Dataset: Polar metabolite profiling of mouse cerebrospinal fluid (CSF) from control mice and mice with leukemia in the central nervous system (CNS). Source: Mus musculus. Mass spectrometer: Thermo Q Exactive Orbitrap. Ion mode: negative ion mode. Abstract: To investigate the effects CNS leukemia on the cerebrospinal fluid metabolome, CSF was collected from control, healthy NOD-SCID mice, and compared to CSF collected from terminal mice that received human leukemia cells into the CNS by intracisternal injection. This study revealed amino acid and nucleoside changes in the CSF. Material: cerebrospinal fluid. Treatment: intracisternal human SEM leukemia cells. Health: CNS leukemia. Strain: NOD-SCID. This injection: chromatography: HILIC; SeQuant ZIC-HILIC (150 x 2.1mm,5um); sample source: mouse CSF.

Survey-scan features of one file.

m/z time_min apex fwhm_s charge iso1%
275.996 7.27 8.0e5 10 - -
264.044 7.27 7.9e5 14 - -
198.041 7.27 7.7e5 10 - -
74.991 7.27 7.3e5 6 - -
303.084 7.27 7.3e5 8 - -
384.051 7.27 7.2e5 5 - -
227.020 7.27 7.2e5 5 - -
327.036 7.27 7.1e5 6 - -
446.062 7.27 6.8e5 8 - -
319.035 7.27 6.8e5 3 - -
244.046 7.27 6.6e5 13 - -
248.078 7.27 6.5e5 15 - -
494.097 7.27 6.5e5 5 - -
256.047 7.27 6.5e5 6 - -
245.067 7.27 6.4e5 5 - -
274.025 7.27 6.3e5 5 - -
275.058 7.27 6.2e5 8 - -
341.052 7.27 5.8e5 8 - -
228.052 7.27 5.8e5 11 - -
301.076 7.27 5.5e5 5 - -
355.976 7.27 5.4e5 6 - -
273.042 7.27 5.4e5 5 - -
332.062 7.27 5.2e5 5 - -
618.053 7.27 5.0e5 6 - -
255.051 7.27 5.0e5 5 - -
491.086 7.27 5.0e5 6 - -
637.109 7.27 5.0e5 5 - -
383.062 7.27 4.9e5 10 - -
536.108 7.27 4.8e5 5 - -
477.053 7.27 4.7e5 11 - -
417.069 7.27 4.7e5 9 - -
511.088 7.27 4.5e5 5 - -
393.085 7.27 4.5e5 7 - -
533.984 7.27 4.4e5 5 - -
202.036 7.27 4.4e5 8 - -
384.079 7.27 4.3e5 5 - -
371.063 7.27 4.3e5 24 - -
253.035 7.27 4.1e5 10 - -
268.047 7.27 4.1e5 8 - -
334.078 7.27 4.0e5 5 - -
402.072 7.27 4.0e5 8 - -
433.066 7.29 1.5e6 8 - -
376.058 7.29 7.4e5 8 - -
313.021 7.29 4.4e5 7 - -
444.046 7.29 4.3e5 5 - -
377.054 7.30 2.5e6 8 1 14
527.008 7.30 2.2e6 5 1 27
72.993 7.30 2.0e6 11 - -
149.046 7.30 1.9e6 10 - -
289.038 7.30 1.7e6 7 - -
361.078 7.30 1.7e6 22 - -
361.059 7.30 1.3e6 12 - -
287.008 7.30 1.2e6 5 - -
347.044 7.30 1.2e6 10 - -
205.036 7.30 1.2e6 13 - -
183.030 7.30 1.2e6 30 - -
333.046 7.30 1.2e6 11 - -
193.055 7.30 1.1e6 6 - -
101.005 7.30 1.1e6 6 - -
131.035 7.30 1.0e6 13 - -
430.067 7.30 1.0e6 6 - -
271.046 7.30 1.0e6 14 - -
334.031 7.30 9.0e5 6 - -
215.068 7.30 8.6e5 10 - -
255.015 7.30 8.5e5 7 - -
299.041 7.30 6.7e5 21 - -
112.040 7.30 6.5e5 45 - -
296.476 7.30 6.3e5 5 - -
156.030 7.30 6.0e5 10 - -
389.041 7.30 5.4e5 8 - -
345.084 7.30 5.2e5 13 - -
354.068 7.30 5.2e5 5 - -
276.073 7.30 5.1e5 16 - -
284.041 7.30 4.8e5 10 - -
407.084 7.30 4.7e5 8 - -
343.012 7.30 4.3e5 5 - -
533.096 7.30 4.2e5 8 - -
362.055 7.32 3.6e6 5 1 28
463.054 7.32 3.1e6 10 1 21
504.068 7.32 9.8e5 6 - -
71.014 7.32 4.8e6 17 - -
353.037 7.32 4.8e6 11 1 11
505.065 7.32 4.1e6 6 1 19
171.041 7.32 3.8e6 13 - -
162.013 7.32 3.8e6 8 - -
245.030 7.32 3.2e6 22 - -
405.049 7.32 3.0e6 7 - -
332.031 7.32 2.4e6 6 - -
304.068 7.32 2.4e6 10 - -
289.029 7.32 2.2e6 14 - -
244.015 7.32 2.1e6 6 - -
387.038 7.32 2.1e6 6 - -
230.011 7.32 2.0e6 12 - -
298.003 7.32 1.6e6 11 - -
309.083 7.32 1.5e6 9 - -
264.073 7.32 1.3e6 17 - -
317.052 7.32 1.2e6 16 - -
401.054 7.32 1.1e6 5 - -
404.053 7.32 8.9e5 6 - -
462.057 7.32 8.8e5 7 - -
556.983 7.32 8.2e5 8 - -
241.036 7.32 7.5e5 20 - -
173.057 7.32 7.3e5 14 - -
317.032 7.32 7.0e5 5 - -
243.015 7.32 6.8e5 7 - -
259.027 7.32 6.7e5 7 - -
375.038 7.32 6.2e5 6 - -
369.047 7.32 6.0e5 10 - -
184.062 7.32 6.0e5 19 - -
289.021 7.32 5.8e5 5 - -
288.041 7.32 5.7e5 5 - -
366.040 7.32 4.8e5 11 - -
114.020 7.32 4.6e5 45 - -
279.036 7.34 1.4e6 10 - -
330.028 7.34 8.3e5 6 - -
327.960 7.35 2.1e6 10 - -
433.044 7.35 1.8e6 8 - -
152.996 7.35 1.7e6 10 - -
277.020 7.35 1.7e6 6 - -
417.049 7.35 1.4e6 13 - -
403.033 7.35 1.0e6 7 - -
150.002 7.35 7.0e5 8 - -
477.070 7.35 6.9e5 12 - -
392.052 7.35 6.9e5 6 - -
332.044 7.35 6.5e5 6 - -
118.051 7.35 6.1e5 8 - -
112.988 7.35 4.1e5 8 - -
535.075 7.37 2.3e6 8 1 24
373.023 7.37 6.1e5 8 - -
432.048 7.37 4.4e5 8 - -
395.047 7.38 2.0e6 17 - -
231.015 7.38 1.2e6 6 - -
234.034 7.38 1.0e6 9 - -
275.004 7.38 9.7e5 11 - -
376.034 7.38 6.6e5 8 - -
434.063 7.38 5.4e5 6 - -
181.062 7.38 4.8e5 21 - -
302.052 7.38 4.3e5 16 - -
110.991 7.38 4.3e5 13 - -
259.985 7.39 1.3e6 25 - -
360.039 7.39 1.2e6 11 - -
120.070 7.40 2.4e6 17 - -
315.017 7.40 1.5e6 7 - -
392.065 7.40 1.4e6 14 - -
114.056 7.40 1.2e6 17 - -
200.057 7.40 1.2e6 24 - -
364.042 7.40 1.0e6 16 - -
425.058 7.40 9.1e5 10 - -
274.025 7.40 8.7e5 7 - -
534.078 7.40 8.0e5 6 - -
126.905 7.40 7.6e5 6 - -
406.044 7.40 6.9e5 10 - -
387.821 7.40 6.4e5 6 - -
115.008 7.40 5.9e5 10 - -
137.105 7.40 5.6e5 38 - -
475.054 7.40 5.2e5 20 - -
455.068 7.40 4.3e5 14 - -
527.089 7.40 4.3e5 10 - -
157.014 7.40 4.0e5 24 - -
85.030 7.43 2.0e6 16 - -
503.049 7.43 7.7e5 10 - -
130.999 7.43 6.5e5 21 - -
390.049 7.43 4.7e5 10 - -
227.068 7.43 4.6e5 13 - -
148.994 7.43 4.5e5 21 - -
561.971 7.43 4.4e5 11 - -
294.994 7.43 4.3e5 13 - -
431.064 7.46 1.6e6 16 - -
587.997 7.46 5.4e5 11 - -
197.977 7.46 5.1e5 6 - -
237.125 7.46 4.4e5 48 - -
460.078 7.47 8.5e5 10 - -
461.075 7.48 3.1e6 11 - -
213.041 7.48 2.6e6 14 - -
219.051 7.48 2.2e6 18 - -
159.030 7.48 1.9e6 25 - -
586.994 7.48 1.8e6 13 - -
138.986 7.48 1.1e6 24 - -
492.068 7.48 9.8e5 11 - -
229.987 7.48 6.8e5 19 - -
196.025 7.48 6.4e5 10 - -
394.987 7.48 6.1e5 14 - -
259.977 7.48 6.1e5 23 - -
454.009 7.48 4.2e5 11 - -
493.065 7.51 4.6e6 13 1 17
265.057 7.51 3.8e6 14 - -
151.061 7.51 3.4e6 18 - -
291.036 7.51 2.5e6 14 1 14
485.079 7.51 2.0e6 10 - -
239.020 7.51 1.5e6 25 - -
245.078 7.51 1.2e6 17 - -
201.052 7.51 7.4e5 30 - -
373.079 7.51 7.2e5 26 - -
288.918 7.51 5.8e5 48 - -
399.058 7.51 4.3e5 11 - -
476.086 7.51 4.3e5 10 1 18
164.036 7.51 4.3e5 6 - -
349.078 7.53 1.8e6 20 1 12
433.080 7.53 1.1e6 9 - -
458.903 7.53 1.0e6 46 - -
